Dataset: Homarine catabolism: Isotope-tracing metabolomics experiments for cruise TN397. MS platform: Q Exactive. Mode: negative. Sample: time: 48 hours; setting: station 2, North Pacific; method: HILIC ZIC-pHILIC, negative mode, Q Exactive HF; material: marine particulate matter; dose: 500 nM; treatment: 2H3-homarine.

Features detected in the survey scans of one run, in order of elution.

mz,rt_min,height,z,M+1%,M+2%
159.030,19.86,1.0e5,-,-,-
95.060,19.86,9.7e4,-,-,-
80.024,19.86,9.5e4,-,-,-
200.094,19.86,9.4e4,-,-,-
168.041,19.86,9.2e4,-,-,-
149.054,19.86,9.1e4,-,-,-
153.030,19.86,8.7e4,-,-,-
123.030,19.86,8.5e4,-,-,-
167.057,19.86,8.0e4,-,-,-
66.017,19.86,7.9e4,-,-,-
136.014,19.86,7.8e4,-,-,-
135.038,19.86,7.8e4,-,-,-
168.077,19.86,7.7e4,-,-,-
126.019,19.86,7.7e4,-,-,-
108.044,19.86,7.5e4,-,-,-
92.013,19.86,7.5e4,-,-,-
172.051,19.86,7.5e4,-,-,-
96.032,19.86,7.1e4,-,-,-
99.055,19.86,7.0e4,-,-,-
93.020,19.86,6.7e4,-,-,-
141.066,19.86,6.6e4,-,-,-
124.039,19.86,6.2e4,-,-,-
100.998,19.86,5.9e4,-,-,-
163.051,19.86,5.8e4,-,-,-
243.100,19.86,5.5e4,-,-,-
122.024,19.86,5.2e4,-,-,-
74.024,19.87,4.8e5,-,-,-
119.060,19.87,1.6e5,-,-,-
158.046,19.87,1.3e5,-,-,-
156.056,19.87,1.1e5,-,-,-
177.041,19.87,9.7e4,-,-,-
200.057,19.87,8.7e4,-,-,-
225.089,19.87,7.8e4,-,-,-
213.089,19.87,7.7e4,-,-,-
218.068,19.87,7.6e4,-,-,-
220.084,19.87,7.0e4,-,-,-
232.084,19.87,7.0e4,-,-,-
217.073,19.87,6.9e4,-,-,-
230.105,19.87,6.6e4,-,-,-
123.067,19.87,6.2e4,-,-,-
153.066,19.87,6.1e4,-,-,-
190.062,19.87,6.0e4,-,-,-
164.065,19.87,5.9e4,-,-,-
172.070,19.87,5.6e4,-,-,-
176.082,19.87,5.4e4,-,-,-
178.073,19.87,5.3e4,-,-,-
144.019,19.87,5.3e4,-,-,-
189.041,19.87,5.0e4,-,-,-
131.082,19.89,1.4e5,-,-,-
117.020,19.90,2.2e5,-,-,-
173.046,19.90,2.1e5,-,-,-
199.062,19.90,9.9e4,-,-,-
96.019,19.90,9.8e4,-,-,-
93.045,19.90,9.7e4,-,-,-
96.044,19.90,7.9e4,-,-,-
203.057,19.90,7.6e4,-,-,-
156.041,19.90,7.0e4,-,-,-
207.088,19.90,6.3e4,-,-,-
242.105,19.90,6.3e4,-,-,-
139.014,19.90,5.9e4,-,-,-
192.077,19.90,5.7e4,-,-,-
215.094,19.90,5.6e4,-,-,-
99.008,19.90,5.6e4,-,-,-
181.073,19.90,5.6e4,-,-,-
150.066,19.92,5.9e5,1,8,-
108.019,19.92,5.6e5,-,-,-
111.055,19.92,5.0e5,-,-,-
171.067,19.92,4.6e5,-,-,-
125.035,19.92,4.3e5,-,-,-
162.066,19.92,4.1e5,1,12,-
147.067,19.92,3.7e5,-,-,-
138.066,19.92,3.7e5,-,-,-
149.046,19.92,3.4e5,-,-,-
73.016,19.92,2.9e5,-,-,-
186.078,19.92,2.8e5,-,-,-
164.046,19.92,2.5e5,-,-,-
120.019,19.92,2.3e5,-,-,-
123.019,19.92,2.2e5,-,-,-
166.061,19.92,2.2e5,-,-,-
150.030,19.92,2.2e5,-,-,-
139.050,19.92,2.1e5,-,-,-
202.073,19.92,2.1e5,-,-,-
134.071,19.92,2.0e5,-,-,-
94.003,19.92,2.0e5,-,-,-
190.073,19.92,1.7e5,-,-,-
216.089,19.92,1.7e5,-,-,-
174.067,19.92,1.6e5,-,-,-
104.024,19.92,1.6e5,-,-,-
179.057,19.92,1.5e5,-,-,-
193.073,19.92,1.3e5,-,-,-
161.082,19.92,1.3e5,-,-,-
84.027,19.92,1.3e5,-,-,-
154.061,19.92,1.1e5,-,-,-
126.030,19.92,1.0e5,-,-,-
151.050,19.92,1.0e5,-,-,-
185.083,19.92,9.8e4,-,-,-
183.067,19.92,9.7e4,-,-,-
176.046,19.92,9.7e4,-,-,-
149.035,19.92,9.5e4,-,-,-
158.071,19.92,9.1e4,-,-,-
119.035,19.92,8.3e4,-,-,-
119.048,19.92,8.2e4,-,-,-
112.050,19.92,7.6e4,-,-,-
109.003,19.92,7.3e4,-,-,-
162.030,19.92,7.1e4,-,-,-
85.003,19.92,6.6e4,-,-,-
150.959,19.92,5.5e4,-,-,-
164.057,19.92,5.3e4,-,-,-
123.055,19.93,5.9e5,-,-,-
99.019,19.93,5.7e5,-,-,-
107.043,19.93,5.7e5,-,-,-
65.997,19.93,5.4e5,-,-,-
159.067,19.93,4.9e5,-,-,-
157.051,19.93,4.9e5,-,-,-
89.013,19.93,3.3e5,-,-,-
113.035,19.93,3.0e5,-,-,-
144.056,19.93,2.8e5,-,-,-
96.056,19.93,2.3e5,-,-,-
146.071,19.93,2.2e5,-,-,-
114.019,19.93,2.1e5,-,-,-
173.083,19.93,2.0e5,-,-,-
98.035,19.93,1.9e5,-,-,-
138.030,19.93,1.9e5,-,-,-
84.008,19.93,1.9e5,-,-,-
198.078,19.93,1.8e5,-,-,-
191.057,19.93,1.7e5,-,-,-
137.046,19.93,1.6e5,-,-,-
178.062,19.93,1.6e5,-,-,-
135.067,19.93,1.6e5,-,-,-
151.062,19.93,1.5e5,-,-,-
61.036,19.93,1.4e5,-,-,-
210.059,19.93,1.4e5,-,-,-
79.029,19.93,1.4e5,-,-,-
97.003,19.93,1.4e5,-,-,-
165.077,19.93,1.4e5,-,-,-
174.078,19.93,1.1e5,-,-,-
116.034,19.93,1.0e5,-,-,-
143.035,19.93,1.0e5,-,-,-
204.089,19.93,1.0e5,-,-,-
176.057,19.93,9.8e4,-,-,-
210.078,19.93,9.8e4,-,-,-
141.030,19.93,9.4e4,-,-,-
165.041,19.93,8.2e4,-,-,-
182.056,19.93,8.1e4,-,-,-
117.045,19.93,8.0e4,-,-,-
211.073,19.93,7.7e4,-,-,-
241.084,19.93,7.5e4,-,-,-
180.077,19.93,7.3e4,-,-,-
125.071,19.93,7.1e4,-,-,-
170.046,19.93,7.0e4,-,-,-
139.062,19.93,6.6e4,-,-,-
182.047,19.93,6.0e4,-,-,-
102.019,19.93,5.9e4,-,-,-
199.073,19.93,5.9e4,-,-,-
215.009,19.93,5.5e4,-,-,-
172.007,19.93,5.1e4,-,-,-
133.040,19.95,2.4e5,-,-,-
191.093,19.95,1.1e5,-,-,-
214.080,19.95,7.6e4,-,-,-
137.071,19.95,7.2e4,-,-,-
255.100,19.95,5.9e4,-,-,-
240.089,19.95,5.7e4,-,-,-
185.046,19.95,5.0e4,-,-,-
94.029,19.96,2.6e5,-,-,-
115.029,19.96,1.0e5,-,-,-
142.040,19.96,9.9e4,-,-,-
158.035,19.96,8.8e4,-,-,-
196.062,19.96,7.1e4,-,-,-
155.035,19.96,6.6e4,-,-,-
244.084,19.96,5.4e4,-,-,-
108.032,19.96,5.0e4,-,-,-
86.024,19.98,6.0e5,-,-,-
164.082,19.98,1.2e5,-,-,-
162.078,19.98,1.2e5,-,-,-
169.051,19.98,9.8e4,-,-,-
146.054,19.98,8.7e4,-,-,-
146.046,19.98,8.3e4,-,-,-
148.062,19.98,8.0e4,-,-,-
147.056,19.98,7.1e4,-,-,-
112.003,19.98,6.8e4,-,-,-
122.071,19.98,6.6e4,-,-,-
126.066,19.98,6.3e4,-,-,-
228.070,19.98,6.2e4,-,-,-
82.040,20.01,5.3e5,-,-,-
61.017,20.06,4.9e5,-,-,-
149.962,20.12,5.3e4,-,-,-
107.037,20.17,7.3e4,-,-,-
155.035,20.17,5.1e4,-,-,-
199.073,20.17,5.0e4,-,-,-
82.040,20.18,5.3e5,-,-,-
61.009,20.20,7.1e4,-,-,-
61.002,20.22,2.2e5,-,-,-
61.027,20.30,8.3e4,-,-,-
115.006,20.30,5.5e4,-,-,-
61.027,20.36,8.9e4,-,-,-
214.081,20.39,7.6e4,-,-,-
137.054,20.42,5.5e4,-,-,-
131.035,20.45,6.0e5,1,5,-
177.041,20.45,6.8e4,-,-,-
107.037,20.45,6.4e4,-,-,-
61.001,20.47,3.8e5,-,-,-
127.014,20.48,5.2e4,-,-,-
126.019,20.48,5.2e4,-,-,-
153.030,20.48,5.0e4,-,-,-
217.073,20.53,5.1e4,-,-,-
91.031,20.55,5.0e4,-,-,-
61.017,20.58,5.3e5,-,-,-
211.912,20.58,5.8e4,-,-,-
272.924,20.59,5.7e4,-,-,-
82.040,20.62,5.7e5,-,-,-
136.051,20.64,5.7e5,-,-,-
117.020,20.64,9.5e4,-,-,-
148.062,20.64,6.0e4,-,-,-
164.065,20.64,6.0e4,-,-,-
96.044,20.64,5.7e4,-,-,-
118.004,20.64,5.6e4,-,-,-
225.089,20.69,5.1e4,-,-,-
76.990,20.72,2.5e5,-,-,-
61.037,20.72,7.8e4,-,-,-
61.009,20.75,1.1e5,-,-,-
136.051,20.78,5.0e5,-,-,-
61.027,20.83,8.3e4,-,-,-
61.043,20.86,5.0e4,-,-,-
115.003,20.89,5.2e4,-,-,-
122.035,20.90,5.7e5,-,-,-
95.024,20.90,4.7e5,-,-,-
85.003,20.90,7.1e4,-,-,-
61.004,20.92,6.4e4,-,-,-
68.024,20.92,5.6e4,-,-,-
61.017,20.95,6.0e5,-,-,-
174.078,20.95,6.3e4,-,-,-
61.027,20.98,8.7e4,-,-,-
205.160,20.98,5.1e4,-,-,-
61.036,21.00,1.0e5,-,-,-
61.017,21.06,5.2e5,-,-,-
199.062,21.09,5.7e4,-,-,-
149.035,21.09,5.6e4,-,-,-
95.024,21.11,4.4e5,-,-,-
93.008,21.11,3.4e5,-,-,-
155.045,21.11,6.4e4,-,-,-
107.037,21.12,6.0e4,-,-,-
61.998,21.17,1.2e5,-,-,-
61.005,21.17,8.8e4,-,-,-
61.037,21.19,7.4e4,-,-,-
85.003,21.19,6.3e4,-,-,-
112.051,21.19,6.2e4,-,-,-
141.066,21.19,5.9e4,-,-,-
153.030,21.19,5.6e4,-,-,-
126.019,21.19,5.5e4,-,-,-
167.057,21.19,5.3e4,-,-,-
177.041,21.19,5.3e4,-,-,-
61.001,21.20,3.2e5,-,-,-
87.008,21.25,2.1e5,-,-,-
121.029,21.25,2.0e5,-,-,-
93.000,21.25,5.7e4,-,-,-
61.027,21.26,7.9e4,-,-,-
61.009,21.29,9.5e4,-,-,-
61.017,21.34,4.8e5,-,-,-
122.035,21.36,6.0e5,-,-,-
256.946,21.37,5.2e4,-,-,-
185.046,21.40,5.1e4,-,-,-
86.024,21.43,5.1e5,-,-,-
188.954,21.47,6.4e4,-,-,-
214.081,21.48,6.4e4,-,-,-
169.051,21.50,5.7e4,-,-,-
93.008,21.54,5.0e5,-,-,-
126.030,21.54,9.3e4,-,-,-
156.056,21.54,8.3e4,-,-,-
185.083,21.54,7.9e4,-,-,-
107.037,21.54,7.8e4,-,-,-
204.089,21.54,7.6e4,-,-,-
61.017,21.56,5.0e5,-,-,-
82.040,21.61,5.1e5,-,-,-
95.024,21.62,5.5e5,-,-,-
123.055,21.62,3.8e5,-,-,-
108.039,21.62,8.7e4,-,-,-
199.062,21.62,6.3e4,-,-,-
61.027,21.64,8.9e4,-,-,-
102.019,21.70,5.5e4,-,-,-
148.062,21.70,5.3e4,-,-,-
200.057,21.70,5.1e4,-,-,-
82.040,21.72,4.9e5,-,-,-
228.089,21.72,5.7e4,-,-,-
155.045,21.72,5.4e4,-,-,-
61.037,21.73,7.6e4,-,-,-
95.024,21.78,4.8e5,-,-,-
110.035,21.78,4.6e5,-,-,-
283.264,21.78,5.3e4,-,-,-
61.009,21.81,1.2e5,-,-,-
61.998,21.81,9.9e4,-,-,-
61.001,21.83,2.6e5,-,-,-
177.041,21.83,6.9e4,-,-,-
137.940,21.84,1.0e5,-,-,-
214.080,21.84,8.5e4,-,-,-
131.035,21.87,4.3e5,-,-,-
68.024,21.87,6.4e4,-,-,-
66.017,21.89,6.1e4,-,-,-
61.043,21.90,5.7e4,-,-,-
109.941,21.92,5.7e4,-,-,-
88.987,21.92,5.7e4,-,-,-
93.000,21.93,6.9e4,-,-,-
93.020,21.97,6.1e4,-,-,-
122.035,21.98,5.9e5,-,-,-
86.024,21.98,4.8e5,-,-,-
180.077,21.98,6.4e4,-,-,-
112.003,22.01,6.0e4,-,-,-
61.001,22.04,5.0e5,-,-,-
84.044,22.04,5.1e4,-,-,-
172.051,22.04,5.0e4,-,-,-
113.035,22.06,2.3e5,-,-,-
153.030,22.06,5.9e4,-,-,-
167.057,22.06,5.4e4,-,-,-
61.009,22.09,1.6e5,-,-,-
87.044,22.11,3.0e5,-,-,-
61.998,22.11,1.0e5,-,-,-
61.115,22.12,2.3e5,-,-,-
131.035,22.14,3.8e5,-,-,-
61.036,22.15,1.2e5,-,-,-
95.024,22.17,5.7e5,-,-,-
112.050,22.17,5.3e4,-,-,-
80.024,22.18,5.4e4,-,-,-
156.041,22.18,5.2e4,-,-,-
171.138,22.20,5.3e4,-,-,-
61.017,22.22,4.6e5,-,-,-
96.044,22.26,5.4e4,-,-,-
92.013,22.26,5.3e4,-,-,-
82.040,22.28,5.3e5,-,-,-
225.089,22.28,6.1e4,-,-,-
136.014,22.29,5.6e4,-,-,-
61.004,22.31,5.5e4,-,-,-
61.017,22.34,5.2e5,-,-,-
61.001,22.34,3.6e5,-,-,-
214.081,22.34,7.5e4,-,-,-
176.082,22.34,6.3e4,-,-,-
117.020,22.36,9.2e4,-,-,-
61.009,22.39,1.6e5,-,-,-
117.045,22.39,9.9e4,-,-,-
119.035,22.39,6.8e4,-,-,-
168.041,22.39,6.7e4,-,-,-
147.056,22.39,5.5e4,-,-,-
124.039,22.39,5.4e4,-,-,-
283.265,22.40,5.1e4,-,-,-
172.051,22.40,5.1e4,-,-,-
98.966,22.42,5.0e5,-,-,-
228.089,22.45,5.7e4,-,-,-
214.081,22.47,8.9e4,-,-,-
61.027,22.48,8.3e4,-,-,-
157.123,22.51,1.5e5,-,-,-
61.009,22.56,1.3e5,-,-,-
158.046,22.56,8.7e4,-,-,-
61.008,22.61,1.2e5,-,-,-
200.094,22.61,5.2e4,-,-,-
131.035,22.62,5.0e5,-,-,-
95.024,22.62,5.0e5,-,-,-
108.019,22.62,4.2e5,-,-,-
61.001,22.62,4.1e5,-,-,-
108.039,22.62,9.7e4,-,-,-
107.037,22.62,7.7e4,-,-,-
204.089,22.62,5.7e4,-,-,-
61.017,22.64,4.4e5,-,-,-
149.962,22.67,5.4e4,-,-,-
61.115,22.70,2.2e5,-,-,-
208.950,22.70,5.2e4,-,-,-
225.089,22.72,5.1e4,-,-,-
228.089,22.73,6.0e4,-,-,-
199.062,22.73,5.6e4,-,-,-
91.021,22.75,2.3e5,-,-,-
61.009,22.75,1.4e5,-,-,-
61.036,22.75,7.9e4,-,-,-
110.035,22.76,5.3e5,-,-,-
203.093,22.76,5.8e4,-,-,-
139.014,22.78,5.9e4,-,-,-
82.040,22.79,4.8e5,-,-,-
207.088,22.82,5.4e4,-,-,-
200.057,22.92,6.1e4,-,-,-
61.017,22.93,5.8e5,-,-,-
174.078,22.93,5.8e4,-,-,-
181.073,22.95,5.0e4,-,-,-
112.003,22.98,5.1e4,-,-,-
92.013,23.00,5.1e4,-,-,-
125.071,23.01,5.5e4,-,-,-
97.040,23.03,5.2e5,-,-,-
150.066,23.03,3.7e5,-,-,-
61.009,23.03,1.3e5,-,-,-
117.020,23.03,1.3e5,-,-,-
119.035,23.03,8.1e4,-,-,-
61.027,23.03,7.8e4,-,-,-
143.035,23.03,6.2e4,-,-,-
93.020,23.03,6.0e4,-,-,-
84.044,23.03,5.5e4,-,-,-
93.033,23.04,3.1e5,-,-,-
61.998,23.04,1.3e5,-,-,-
149.054,23.04,7.4e4,-,-,-
185.046,23.04,5.1e4,-,-,-
113.023,23.08,5.9e4,-,-,-
119.024,23.09,2.6e5,-,-,-
191.975,23.11,5.1e4,-,-,-
83.993,23.12,6.3e4,-,-,-
107.024,23.16,5.7e5,-,-,-
82.040,23.16,5.2e5,-,-,-
